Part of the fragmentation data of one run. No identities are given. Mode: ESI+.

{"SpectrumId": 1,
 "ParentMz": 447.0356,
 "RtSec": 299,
 "msms": [[120.085, 81], [133.086, 74], [173.064, 81], [227.063, 96], [231.085, 100], [283.045, 70], [301.221, 76], [366.145, 65], [445.143, 81], [447.031, 98]]}

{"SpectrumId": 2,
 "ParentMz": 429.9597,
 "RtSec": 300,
 "msms": [[130.063, 67], [131.082, 35], [140.028, 35], [148.087, 35], [154.041, 35], [162.073, 46], [166.037, 37], [169.965, 38], [191.068, 60], [203.069, 100]]}

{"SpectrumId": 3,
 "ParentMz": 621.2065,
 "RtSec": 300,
 "msms": [[194.946, 84], [292.151, 73], [292.916, 73], [362.934, 82], [366.183, 67], [404.792, 100], [458.959, 86], [538.094, 94], [573.129, 73], [579.326, 78]]}

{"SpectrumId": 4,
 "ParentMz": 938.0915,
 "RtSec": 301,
 "msms": [[105.035, 35], [116.112, 41], [136.083, 37], [165.052, 53], [182.084, 67], [280.158, 100], [313.158, 34], [419.045, 35], [429.841, 36], [501.096, 45]]}

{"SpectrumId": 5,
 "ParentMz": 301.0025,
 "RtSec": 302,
 "msms": [[142.074, 18], [143.085, 13], [182.071, 12], [197.089, 13], [209.098, 11], [213.089, 38], [214.098, 19], [241.087, 100], [242.088, 11], [255.099, 27]]}

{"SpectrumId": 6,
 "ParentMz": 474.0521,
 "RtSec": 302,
 "msms": [[115.052, 32], [184.051, 24], [221.170, 32], [239.059, 100], [240.056, 78], [249.160, 22], [251.055, 23], [324.114, 24], [340.115, 23], [390.173, 24]]}

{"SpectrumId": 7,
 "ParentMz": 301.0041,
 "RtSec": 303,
 "msms": [[142.079, 14], [154.074, 9], [157.101, 24], [185.091, 12], [212.080, 9], [213.091, 35], [214.096, 8], [241.086, 100], [242.090, 24], [255.101, 29]]}

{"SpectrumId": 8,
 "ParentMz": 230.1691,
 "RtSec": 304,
 "msms": [[109.109, 66], [115.061, 71], [127.066, 57], [128.917, 29], [144.953, 31], [179.917, 20], [197.053, 100], [213.090, 67], [217.929, 50], [228.270, 51]]}

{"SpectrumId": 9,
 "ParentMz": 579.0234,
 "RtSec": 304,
 "msms": [[121.062, 48], [144.053, 45], [218.103, 87], [219.103, 41], [248.106, 51], [260.109, 43], [266.078, 49], [287.090, 46], [407.146, 66], [450.134, 100]]}

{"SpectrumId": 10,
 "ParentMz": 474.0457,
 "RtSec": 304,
 "msms": [[130.063, 32], [135.075, 29], [185.103, 32], [211.064, 30], [222.875, 35], [239.058, 100], [240.057, 30], [251.058, 34], [313.944, 27], [323.113, 80]]}

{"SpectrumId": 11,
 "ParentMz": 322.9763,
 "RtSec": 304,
 "msms": [[130.168, 100], [134.991, 73], [180.989, 92], [183.078, 98], [205.093, 78], [217.779, 69], [220.856, 82], [234.994, 65], [249.138, 78], [258.088, 71]]}

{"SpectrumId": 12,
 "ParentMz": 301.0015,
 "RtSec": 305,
 "msms": [[142.075, 33], [144.091, 16], [170.073, 31], [172.109, 14], [185.106, 18], [213.093, 52], [227.102, 18], [241.084, 100], [242.087, 16], [255.102, 35]]}

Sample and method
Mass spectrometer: maXis
Preparation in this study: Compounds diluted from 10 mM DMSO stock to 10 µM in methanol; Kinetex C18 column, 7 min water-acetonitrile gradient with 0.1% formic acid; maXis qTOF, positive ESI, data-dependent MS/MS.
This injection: run type: standard; material: natural product library compound MLS001158092; method: Bruker maXis qTOF, positive ESI, C18 reversed phase LC-MS/MS
Title: NIH Natural Products Library
